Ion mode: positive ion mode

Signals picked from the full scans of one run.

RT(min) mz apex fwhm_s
19.14 130.969 3.4e1 9
19.14 147.948 7.1e0 4
19.14 129.954 5.1e0 4
19.15 159.970 2.0e1 6
19.18 246.863 1.3e1 7
19.18 106.990 5.1e0 6
19.18 256.888 3.0e0 3
19.19 408.785 1.0e1 5
19.20 139.970 1.7e1 5
19.20 182.976 1.1e1 3
19.20 291.867 4.1e0 5
19.20 236.932 5.1e0 6
19.20 111.968 4.1e0 4
19.21 105.959 4.1e0 4
19.22 241.883 1.1e1 3
19.22 157.971 3.0e0 4
19.23 135.946 4.0e1 14
19.23 107.950 1.4e1 8
19.23 100.933 1.1e1 7
19.23 116.948 4.1e0 7
19.24 129.963 4.1e0 6
19.25 137.960 3.0e0 4
19.25 133.955 4.1e0 4
19.26 183.925 2.0e0 4
19.27 186.957 3.4e1 9
19.27 112.955 4.1e0 4
19.30 303.890 6.1e0 4
19.30 184.988 6.1e0 5
19.30 149.952 6.1e0 3
19.30 131.981 3.0e0 4
19.31 105.965 4.1e0 6
19.33 144.957 6.1e0 6
19.36 186.960 2.8e1 7
19.36 143.959 2.8e1 6
19.37 126.959 6.2e0 4
19.41 128.952 3.7e1 8
19.41 258.891 1.5e1 4
19.41 157.996 4.5e0 5
19.42 186.955 3.6e1 6
19.44 156.970 8.1e0 6
19.44 100.941 5.1e0 5
19.47 149.950 5.1e0 3
